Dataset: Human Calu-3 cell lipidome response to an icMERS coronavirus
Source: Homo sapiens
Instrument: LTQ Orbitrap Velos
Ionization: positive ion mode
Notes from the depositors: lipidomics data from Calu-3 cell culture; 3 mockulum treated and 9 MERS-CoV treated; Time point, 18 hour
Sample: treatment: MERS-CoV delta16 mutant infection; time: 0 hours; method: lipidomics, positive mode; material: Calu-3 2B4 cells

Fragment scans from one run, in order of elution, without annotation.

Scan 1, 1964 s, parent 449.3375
strong (>30%): 431.427 389.333
medium (5-30%): 438.443 433.263 432.232 407.310 405.839 404.416 393.301 388.271 385.707 376.406 373.402 371.310 365.083 361.377 348.376 337.221 298.966 295.217 207.224
weak (<5%): 403.445 391.705 390.715 387.443 375.416 359.318 251.290

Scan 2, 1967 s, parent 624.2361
strong (>30%): 295.103 239.095 225.043 221.085 149.045
medium (5-30%): 539.328 369.123 355.071 299.062 281.051 207.033 147.066
weak (<5%): 341.016 167.057

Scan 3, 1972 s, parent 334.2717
strong (>30%): 334.273
medium (5-30%): 128.954
weak (<5%): 307.111 164.920 98.078

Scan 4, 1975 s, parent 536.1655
strong (>30%): 415.037 299.062 281.051 149.045
medium (5-30%): 503.107 359.029 344.977 341.018 326.964 240.100 223.064 221.084 184.073 181.026 147.066 104.107
weak (<5%): 297.084 167.055

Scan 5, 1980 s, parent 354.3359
strong (>30%): 337.255 336.262 267.008 174.995 102.976 87.955
medium (5-30%): 339.169 327.345 326.296 323.356 319.253 318.335 299.139 298.242 284.982 281.233 271.316 270.331 268.947 240.183 222.171 191.153 138.130 124.032 108.968 98.117 84.993 83.061

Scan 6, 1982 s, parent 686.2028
strong (>30%): 431.087 361.027 360.029 359.029 357.068 356.071 355.070 343.016 342.018 341.018 225.044 221.085 149.045
medium (5-30%): 477.002 429.089 402.983 400.987 299.061 287.008 285.010 283.051 281.051 239.095 223.079 222.086 207.033 147.066 133.086

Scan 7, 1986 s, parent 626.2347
strong (>30%): 609.279 608.502 371.073 369.191 295.068 221.020
medium (5-30%): 607.320 593.005 581.265 569.230 567.815 566.361 560.058 543.937 541.300 538.391 521.471 519.122 445.237 443.131 370.083 341.221 297.122 296.098 239.005 224.974 223.075 222.051

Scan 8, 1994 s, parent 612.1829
strong (>30%): 357.068 356.071 355.070 221.084
medium (5-30%): 420.993 417.035 402.983 401.987 400.984 301.060 300.064 299.062 287.007 286.010 285.010 283.049 282.052 281.051 268.997 266.999 239.096 223.081 222.085 149.045 147.066
weak (<5%): 346.976 268.001 151.042

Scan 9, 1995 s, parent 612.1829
strong (>30%): 357.069 356.050 355.077
medium (5-30%): 595.284 594.553 579.190
weak (<5%): 373.172 371.127 282.968 281.101 221.112

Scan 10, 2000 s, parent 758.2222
strong (>30%): 415.037 359.029 341.018 299.062 281.051 221.085 184.074 149.045
medium (5-30%): 429.090 355.070 326.966 285.009 239.095 225.043 147.066
weak (<5%): 475.004 400.985 344.977 266.998 207.033 167.055

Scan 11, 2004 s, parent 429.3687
strong (>30%): 341.050 318.999
medium (5-30%): 412.344 411.362 371.153 359.995 359.156 345.092 342.132 311.359 209.003
weak (<5%): 420.740 402.264 401.354 370.434 369.305 355.418 347.832 344.080 293.277

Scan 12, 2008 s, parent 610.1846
strong (>30%): 355.070
medium (5-30%): 415.037 400.985 299.062 285.010 281.051 266.999 239.095 221.085 149.045
weak (<5%): 418.995 344.977 147.066

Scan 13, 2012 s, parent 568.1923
strong (>30%): 519.199 371.091
medium (5-30%): 551.528 550.552 549.730 523.773 507.410 483.396
weak (<5%): 520.560 517.983 297.163

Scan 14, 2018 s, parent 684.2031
strong (>30%): 429.089 359.029 355.070 341.018 221.085
medium (5-30%): 475.002 400.984 299.062 285.010 281.051 266.999 239.095 225.043 223.064 207.033 149.045 147.066
weak (<5%): 418.996 324.986 295.103

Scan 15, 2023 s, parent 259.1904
strong (>30%): 241.131 146.989 129.031
medium (5-30%): 231.236 217.000 213.862 213.214 203.125 200.046 198.843 177.216 175.965 175.169 156.950 143.117 139.164 136.843 135.159 123.020
weak (<5%): 242.057 232.112 188.234 184.926 149.013 121.010 98.996 96.924

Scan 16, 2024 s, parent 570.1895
strong (>30%): 553.608 521.196 373.096
medium (5-30%): 562.219 552.580 551.567 527.428 520.568 512.555 509.569 496.287 485.053 372.036
weak (<5%): 524.490 519.323 511.277 486.048 483.329 357.192 341.261 339.298 215.077 197.199

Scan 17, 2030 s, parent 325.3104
strong (>30%): 307.382 289.317
medium (5-30%): 308.311 283.290 269.236 267.325 233.203 207.066 163.200 149.117 139.064 135.013 123.019 121.042 109.085 97.096
weak (<5%): 265.216 241.132 237.206 227.258 220.814 211.115 167.127 157.069 153.069 111.149

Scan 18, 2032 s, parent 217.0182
strong (>30%): 198.997 172.982 157.098 155.050
medium (5-30%): 200.162 175.172 157.969 129.068 111.032
weak (<5%): 189.030 147.096 142.945 130.057 102.922 85.113

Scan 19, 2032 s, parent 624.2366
strong (>30%): 295.103 281.051 239.095 225.043 221.085 149.045
medium (5-30%): 369.121 355.071 299.062 207.033 147.066
weak (<5%): 341.019 313.114 209.011

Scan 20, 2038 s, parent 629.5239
strong (>30%): 629.520 517.397
medium (5-30%): 543.462 475.400 431.337
weak (<5%): 487.400 461.337

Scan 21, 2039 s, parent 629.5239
strong (>30%): 518.533 517.408
medium (5-30%): 543.481 487.459 475.438 461.339 431.400 364.343
weak (<5%): 612.485 611.576 476.426

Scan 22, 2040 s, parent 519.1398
strong (>30%): 503.036 501.444 280.981
medium (5-30%): 511.001 507.951 503.713 484.555 483.288 465.420 461.699 460.244 459.226 458.523 439.761 434.047 431.479 430.439 421.322 399.343 393.253 355.933 313.169 299.150 180.871
weak (<5%): 475.035 457.284 415.216 220.974

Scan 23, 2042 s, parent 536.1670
strong (>30%): 415.037 299.062 281.051 149.045
medium (5-30%): 359.029 344.977 341.017 326.966 223.064 221.085 167.056 147.066 104.107
weak (<5%): 240.102

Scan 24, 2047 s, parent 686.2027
strong (>30%): 431.087 361.027 360.030 359.029 357.068 356.070 355.070 343.015 342.018 341.018 225.043 221.084 149.045
medium (5-30%): 430.090 429.088 402.983 400.986 299.062 287.008 285.010 283.049 281.051 239.095 227.039 223.081 222.085 207.033 147.066

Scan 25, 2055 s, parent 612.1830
strong (>30%): 357.068 356.070 355.070 221.085
medium (5-30%): 417.035 402.982 401.986 400.984 301.059 299.062 287.007 286.012 285.010 283.049 282.052 281.051 268.997 266.999 239.095 223.081 222.086 149.045 147.066
weak (<5%): 420.992 346.974 300.062 241.091 151.042

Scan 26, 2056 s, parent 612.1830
strong (>30%): 357.084 356.101 355.091
medium (5-30%): 595.351 579.136 281.148 221.096
weak (<5%): 373.113 371.166 283.022

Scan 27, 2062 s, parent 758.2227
strong (>30%): 415.036 359.029 341.018 299.062 281.052 221.085 184.074 149.045
medium (5-30%): 429.090 355.070 344.976 326.965 239.095 225.043 207.033 147.066
weak (<5%): 475.005 400.986 285.011 167.056

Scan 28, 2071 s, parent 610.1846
strong (>30%): 355.071 221.085
medium (5-30%): 415.037 400.985 299.062 285.010 281.052 266.999 239.095 149.045
weak (<5%): 418.996 344.977 147.066

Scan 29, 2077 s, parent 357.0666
strong (>30%): 357.068 287.007 268.996
medium (5-30%): 326.852 316.859 286.011 285.009 267.999 267.000 212.237 184.206 128.954 109.102
weak (<5%): 307.902 224.191 219.743 210.814 198.175 133.053

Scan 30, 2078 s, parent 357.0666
strong (>30%): 339.359 311.310 297.250 287.026 272.015 269.932 268.981 268.052 267.049
medium (5-30%): 340.269 331.728 327.319 301.355 299.334 284.994 283.253 282.349 273.243 265.157 255.264 245.276 240.273 231.210 227.271 203.249 197.251 165.107 126.990

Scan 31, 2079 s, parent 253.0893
strong (>30%): 235.196 211.053
medium (5-30%): 225.263 221.268 217.225 195.094 193.036 177.148 175.099 169.023 151.131 111.102
weak (<5%): 207.200 197.200 181.138 179.107 168.086 138.145 135.105 133.047 129.017 121.115 109.122

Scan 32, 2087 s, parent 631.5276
strong (>30%): 631.529
medium (5-30%): 519.403 518.400
weak (<5%): 616.505 545.470 544.468 517.397 489.400 477.406 476.402 475.395 463.339 462.333 433.344 432.340 431.336

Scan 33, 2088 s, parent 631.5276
strong (>30%): 519.454 518.477
medium (5-30%): 545.501 544.476 520.430 517.484 489.483 488.520 477.472 476.363 433.396 432.367 431.389
weak (<5%): 463.427 462.425 364.395

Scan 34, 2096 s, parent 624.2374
strong (>30%): 295.103 281.051 225.043 221.084 149.045
medium (5-30%): 369.122 299.062 239.095 207.032 147.065
weak (<5%): 355.070 313.113 209.011 167.056

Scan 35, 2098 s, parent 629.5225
strong (>30%): 629.523 517.398
medium (5-30%): 543.462 475.400 431.337
weak (<5%): 614.500 487.400 461.335 363.274

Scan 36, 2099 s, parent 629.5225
strong (>30%): 517.474
medium (5-30%): 543.527 487.484 431.432
weak (<5%): 475.486 461.420 364.354

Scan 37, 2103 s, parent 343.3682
strong (>30%): 343.365 327.190 316.318 299.880 166.007

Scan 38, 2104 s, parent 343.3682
strong (>30%): 328.122 325.404 287.320 283.289
medium (5-30%): 327.295 326.302 323.689 309.200 307.168 301.219 300.321 288.303 285.112 284.021 259.264 255.093 245.228 243.178 241.249 231.917 213.250 211.177 197.179 187.147 183.085 179.208 168.143 142.926

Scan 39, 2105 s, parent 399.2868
strong (>30%): 381.303 299.184
medium (5-30%): 382.410 353.417 337.397 273.231 255.250 199.166 128.984
weak (<5%): 363.405 339.291 175.156

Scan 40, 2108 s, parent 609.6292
strong (>30%): 355.070
medium (5-30%): 415.037 400.984 299.062 285.010 281.051 239.095 221.084 149.045
weak (<5%): 489.056 266.999 147.066

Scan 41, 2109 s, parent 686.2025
strong (>30%): 431.087 361.026 360.029 359.029 357.068 356.071 355.071 343.016 342.018 341.018 225.043 221.085 149.045
medium (5-30%): 430.088 429.087 402.984 400.986 299.061 287.007 285.009 283.048 282.051 281.052 239.095 227.039 223.079 222.085 147.066

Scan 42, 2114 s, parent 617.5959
strong (>30%): 320.240
medium (5-30%): 600.505 599.344 557.133 533.121 505.532
weak (<5%): 608.976 595.626 574.908

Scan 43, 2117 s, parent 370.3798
strong (>30%): 355.058 352.340
medium (5-30%): 353.347 335.372 334.382 329.117
weak (<5%): 314.312 289.031 195.010 124.138

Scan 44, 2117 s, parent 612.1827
strong (>30%): 357.068 356.071 355.070 221.085
medium (5-30%): 417.035 402.982 401.985 400.986 301.060 300.062 299.062 287.007 286.010 285.010 283.049 282.053 281.051 268.996 267.000 239.096 223.082 222.085 149.045
weak (<5%): 491.053 420.994 346.977 267.999 147.065

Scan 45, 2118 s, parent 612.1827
strong (>30%): 357.117 356.113 355.128
medium (5-30%): 594.898 579.175
weak (<5%): 595.677 373.224 371.229 283.125 281.042 223.153 221.095

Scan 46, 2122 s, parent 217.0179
strong (>30%): 199.086 173.047 157.039 155.125
medium (5-30%): 175.973 175.190 172.183 161.187 157.853 111.005
weak (<5%): 135.053 132.982 114.009

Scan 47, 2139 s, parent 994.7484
strong (>30%): 977.731 941.804 923.853 813.600 647.410 646.511 645.514 639.267 629.628 628.611 627.648 536.470 518.585 516.474 490.437 352.211 296.227 295.213 278.170 277.158
medium (5-30%): 673.601 665.595 554.623 537.455 535.442 534.396 489.452 370.344

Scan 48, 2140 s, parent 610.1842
strong (>30%): 356.071 355.070 221.085
medium (5-30%): 416.037 401.986 400.985 300.063 299.062 286.010 285.010 282.052 281.051 268.000 266.999 239.095 222.085 149.045
weak (<5%): 419.997 415.037 240.095 150.044 147.066

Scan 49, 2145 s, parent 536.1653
strong (>30%): 415.037 299.062 281.052 149.045
medium (5-30%): 359.028 344.977 341.018 326.967 223.065 221.085 167.056 147.066
weak (<5%): 511.862 355.073 239.095 225.041 219.270 183.021 128.954

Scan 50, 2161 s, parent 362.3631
strong (>30%): 345.259 344.271
medium (5-30%): 304.952 303.061 302.269 300.207 295.266 289.289 286.350 285.235 280.921 279.347 277.111 275.169 267.040 263.312 252.949 245.310 235.076 222.162 204.035 177.027 147.153 138.089 123.103 98.031 96.933 81.020

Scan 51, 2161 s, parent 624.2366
strong (>30%): 295.104 225.043 222.085 221.085 149.045
medium (5-30%): 473.140 395.420 383.932 370.127 348.412 347.770 300.061 299.061 296.104 282.052 281.051 240.097 239.095 226.043 208.032 207.033 202.988 150.044 147.066
weak (<5%): 508.943 259.982 171.132
